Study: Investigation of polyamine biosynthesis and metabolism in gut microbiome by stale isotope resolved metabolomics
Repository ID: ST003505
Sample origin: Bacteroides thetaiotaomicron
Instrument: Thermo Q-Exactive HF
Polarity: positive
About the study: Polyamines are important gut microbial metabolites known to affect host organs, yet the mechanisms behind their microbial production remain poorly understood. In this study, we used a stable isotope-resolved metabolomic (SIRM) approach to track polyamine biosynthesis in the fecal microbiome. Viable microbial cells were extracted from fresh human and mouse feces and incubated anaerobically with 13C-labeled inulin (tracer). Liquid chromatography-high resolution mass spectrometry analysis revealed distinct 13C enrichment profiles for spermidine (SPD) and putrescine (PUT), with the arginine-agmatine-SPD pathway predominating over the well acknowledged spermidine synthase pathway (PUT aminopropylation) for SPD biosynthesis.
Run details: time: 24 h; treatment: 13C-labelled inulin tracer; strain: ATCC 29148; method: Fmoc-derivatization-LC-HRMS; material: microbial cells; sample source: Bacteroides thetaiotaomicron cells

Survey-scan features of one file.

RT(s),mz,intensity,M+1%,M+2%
919,312.326,7.7e5,23,-
920,111.021,6.4e6,-,-
921,85.077,7.1e6,-,-
922,99.513,2.5e6,-,-
928,359.316,3.6e6,22,3
928,341.305,3.0e6,-,-
928,111.522,8.5e5,-,-
929,123.079,7.0e6,7,-
929,81.045,5.4e6,5,-
929,99.056,2.7e6,-,-
929,82.053,2.1e6,5,-
929,179.093,1.5e6,-,-
929,122.071,2.5e6,-,-
929,765.533,2.2e6,48,-
929,341.317,2.0e6,-,-
929,282.279,1.7e6,-,-
929,524.374,9.6e5,46,-
929,534.247,9.3e5,-,-
931,111.021,7.5e6,-,-
931,110.020,3.0e6,-,-
931,112.018,2.7e6,-,-
931,325.321,1.2e6,22,-
931,120.026,7.8e5,-,-
932,122.071,3.2e6,-,-
933,567.582,1.4e6,40,-
933,946.741,1.4e6,68,-
933,400.216,7.5e5,-,-
933,480.347,1.9e6,-,-
933,82.053,1.4e6,-,-
933,284.313,9.7e5,-,-
934,122.071,3.0e6,-,-
935,284.280,8.6e5,-,-
937,99.513,3.8e6,-,-
937,108.518,1.5e6,-,-
940,97.076,4.2e6,-,-
940,101.071,3.1e6,-,-
940,87.092,2.4e6,-,-
941,81.045,4.0e6,5,-
941,98.072,1.6e6,-,-
941,110.072,6.4e6,-,-
